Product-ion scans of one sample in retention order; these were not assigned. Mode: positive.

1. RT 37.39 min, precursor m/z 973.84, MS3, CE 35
- > 50 %: 894.1999

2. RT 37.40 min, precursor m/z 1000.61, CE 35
- > 50 %: 966.5432, 983.9647, 986.1968, 988.2938
- 20–50 %: 954.7957, 957.3325, 967.5022, 976.1862, 979.7368, 981.7811, 982.7749, 984.9301
- 5–20 %: 337.3326, 395.1546, 591.7112, 779.0227, 785.8516, 952.4075, 958.5731, 961.0460, 961.8503, 962.6304, 963.4143, 971.9304, 972.6207, 973.3311, 978.0371, 987.3341

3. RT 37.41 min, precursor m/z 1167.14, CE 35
- > 50 %: 1148.0857, 1150.5135, 1152.4908
- 20–50 %: 1124.1279, 1126.5642, 1128.3862, 1129.6268, 1133.5175, 1135.4032, 1138.9333, 1140.7402, 1141.5293, 1142.7791, 1143.5990, 1145.4250, 1146.2296, 1148.9719, 1153.7139, 1154.9968
- 5–20 %: 822.3187, 1102.7399, 1111.5347, 1114.8595, 1121.6580, 1125.9253, 1130.6384, 1144.7058, 1151.3743

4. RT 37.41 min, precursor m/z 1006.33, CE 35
- > 50 %: 989.9298, 991.6227
- 20–50 %: 973.8408, 977.5104, 993.6892
- 5–20 %: 512.9580, 564.2076, 619.5732, 641.6630, 839.0413, 919.9531, 936.9712, 966.7563, 975.1907, 982.6041, 984.5039, 986.1722, 987.4543, 988.8983, 992.3588
- ≤ 5 %: 593.1929, 925.2776, 945.6514, 981.6743, 995.0305

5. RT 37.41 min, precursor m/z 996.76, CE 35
- > 50 %: 978.4934, 980.1963
- 20–50 %: 961.6226, 968.0413, 972.5176, 974.2014, 976.4194, 981.2095, 982.8342
- 5–20 %: 516.1520, 547.4609, 706.1770, 708.5770, 715.3530, 822.1605, 913.0814, 926.4323, 933.3116, 940.3354, 942.6688, 944.3740, 962.4194, 963.6504, 964.5787, 969.8818, 977.0548, 979.3015, 985.4723

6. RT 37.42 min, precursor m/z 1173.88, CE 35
- > 50 %: 1152.1063, 1155.0609, 1157.2539
- 20–50 %: 1136.0590, 1147.7039, 1149.5813, 1159.0389, 1159.7814
- 5–20 %: 1111.5363, 1112.4563, 1115.3840, 1117.3442, 1121.4128, 1129.2892, 1130.4728, 1132.9521, 1134.0549, 1135.2876, 1137.1372, 1138.1588, 1140.2456, 1141.8597, 1143.6854, 1150.4622, 1152.7648, 1153.8412, 1158.4189, 1160.9312

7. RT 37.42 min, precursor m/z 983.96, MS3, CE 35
- > 50 %: 963.7048
- 5–20 %: 490.7271, 783.8291

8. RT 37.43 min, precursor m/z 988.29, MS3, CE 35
- > 50 %: 977.6339
- 20–50 %: 641.6381

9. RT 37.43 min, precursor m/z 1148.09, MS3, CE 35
- > 50 %: 1087.9640, 1109.8687
- 5–20 %: 377.3658, 1124.1467, 1126.1505, 1127.8663, 1129.8999

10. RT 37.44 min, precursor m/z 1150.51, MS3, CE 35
- > 50 %: 1112.1808
- 5–20 %: 460.5133
- ≤ 5 %: 1110.9756

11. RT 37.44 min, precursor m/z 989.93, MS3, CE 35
- > 50 %: 493.2140, 600.5956
- 20–50 %: 399.5702, 975.4596

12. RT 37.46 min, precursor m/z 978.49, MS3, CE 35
- > 50 %: 750.2235
- 20–50 %: 798.3952

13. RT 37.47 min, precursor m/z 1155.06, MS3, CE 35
- > 50 %: 1030.9749
- 20–50 %: 1078.2930, 1131.1831
- 5–20 %: 1127.7209, 1137.3453

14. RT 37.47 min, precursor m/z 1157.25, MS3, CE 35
- > 50 %: 1122.1792, 1135.5292
- 20–50 %: 1132.5972
- 5–20 %: 621.2253, 1121.4858, 1124.6382, 1131.3772

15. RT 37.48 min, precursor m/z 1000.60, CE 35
- > 50 %: 984.3906
- 20–50 %: 963.7830, 974.0887, 976.0940, 985.4476, 988.8934
- 5–20 %: 726.1552, 930.8381, 932.1897, 937.5438, 948.5095, 951.9297, 960.2791, 961.5680, 969.9470, 972.7656, 975.3079, 976.9012, 977.7634, 978.9393, 980.0813, 981.0005, 981.7378, 982.7999, 983.5258, 986.7068, 987.7913, 990.1147

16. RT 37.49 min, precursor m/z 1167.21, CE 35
- > 50 %: 1134.4844, 1140.4424, 1147.9712, 1152.0348
- 20–50 %: 1107.6542, 1111.4092, 1114.6855, 1125.0439, 1129.5122, 1131.4519, 1133.4485, 1137.0051, 1142.3762, 1143.7067, 1145.2722, 1148.9626, 1150.1997, 1151.0186, 1152.7034
- 5–20 %: 1067.4191, 1079.6035, 1090.9349, 1102.4766, 1109.5278, 1119.9520, 1135.7319, 1141.2532, 1153.9589

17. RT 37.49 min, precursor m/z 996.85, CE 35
- > 50 %: 980.6345, 984.3135, 986.2805
- 20–50 %: 945.3042, 957.2175, 959.3549, 966.1656, 974.4089, 975.9133, 978.3542, 981.6365, 982.7288
- 5–20 %: 549.1976, 619.9556, 711.2592, 736.0530, 774.2638, 874.5020, 885.7614, 956.4373, 961.8904, 968.1318, 969.5510, 970.6069, 975.2515, 977.3130, 979.5573, 987.2742

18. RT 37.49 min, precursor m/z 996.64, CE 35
- > 50 %: 974.1830, 975.2354, 980.2916
- 20–50 %: 956.8521, 960.9258, 970.4807, 976.4709, 977.4186, 981.2732, 982.2858, 984.2433, 985.6641, 986.9078
- 5–20 %: 344.1540, 478.5337, 510.3304, 600.3392, 823.0835, 901.4501, 910.8531, 914.3408, 933.1635, 936.4935, 948.5414, 967.7770, 983.1331, 984.9988
- ≤ 5 %: 717.5913

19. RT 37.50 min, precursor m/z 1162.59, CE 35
- > 50 %: 1120.2400, 1121.8250, 1133.1875, 1137.9014, 1139.0917, 1140.1858, 1140.9907, 1143.9011, 1146.1544, 1148.7889
- 20–50 %: 1103.1033, 1110.4790, 1114.8330, 1123.2983, 1125.9453, 1129.7410, 1130.8473, 1133.8281, 1135.9929, 1147.4590
- 5–20 %: 822.1627, 957.6790, 1045.1978, 1093.0710, 1099.9731, 1101.4409, 1132.0720, 1134.8347

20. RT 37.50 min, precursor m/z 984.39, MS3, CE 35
- > 50 %: 976.4027

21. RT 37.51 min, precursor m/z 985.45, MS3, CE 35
- > 50 %: 841.8700, 931.6045
- 20–50 %: 461.4040, 479.7010, 904.0608

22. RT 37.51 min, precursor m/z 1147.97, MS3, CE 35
- > 50 %: 1123.3263, 1129.1619
- 20–50 %: 823.2640, 885.2806, 1077.6460, 1094.6353, 1133.8939

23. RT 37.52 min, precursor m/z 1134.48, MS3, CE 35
- > 50 %: 1123.0829
- 5–20 %: 1038.4044

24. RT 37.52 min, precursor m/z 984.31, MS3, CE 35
- > 50 %: 963.2301

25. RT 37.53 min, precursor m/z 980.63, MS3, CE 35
- > 50 %: 301.4261, 504.8824, 741.7062, 880.1764
- 20–50 %: 300.1177

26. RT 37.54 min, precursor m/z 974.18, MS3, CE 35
- > 50 %: 956.6013
- 20–50 %: 809.0289
- 5–20 %: 894.4623

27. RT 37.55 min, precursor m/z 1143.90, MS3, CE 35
- > 50 %: 841.0626
- 20–50 %: 782.2194, 1128.4188

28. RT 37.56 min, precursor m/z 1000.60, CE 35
- > 50 %: 981.7900, 983.8799, 984.5261
- 20–50 %: 953.1058, 965.5778, 971.2573, 974.1187, 977.3020, 979.6580, 985.1772, 988.2457
- 5–20 %: 548.8809, 818.7212, 925.2772, 932.1895, 934.2985, 955.0789, 962.2288, 963.8552, 967.2412, 968.0435, 970.3760, 972.3987, 976.4906, 978.2845, 982.7703, 986.7249, 992.4658

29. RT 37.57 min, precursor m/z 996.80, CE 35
- > 50 %: 976.4614, 977.6018, 978.4341, 980.5059, 983.8109
- 20–50 %: 921.2975, 939.1324, 952.5417, 967.6907, 972.7185, 979.5907, 981.5015, 982.6072
- 5–20 %: 469.3498, 481.3532, 742.3809, 920.5442, 933.0646, 953.5071, 958.7793, 960.1207, 963.2700, 966.1454, 969.7986, 970.4512, 971.5874, 975.1006, 985.1663

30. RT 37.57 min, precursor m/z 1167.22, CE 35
- > 50 %: 1126.7148, 1133.4238, 1146.0686, 1147.9985, 1149.9424, 1152.0868
- 20–50 %: 1093.4747, 1109.2195, 1111.1406, 1114.5157, 1120.7031, 1122.8265, 1123.6741, 1125.7103, 1128.7205, 1129.7430, 1134.4230, 1135.4631, 1136.2290, 1137.9419, 1139.3463, 1141.1912, 1143.2330, 1143.8770, 1145.1619, 1146.8787, 1150.7839, 1152.8929

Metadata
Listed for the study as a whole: food metagenome, blank sample
Mass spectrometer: LTQ-FT (Thermo Fisher Scientific)
Sample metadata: food: Bread; organism: food metagenome
Dataset: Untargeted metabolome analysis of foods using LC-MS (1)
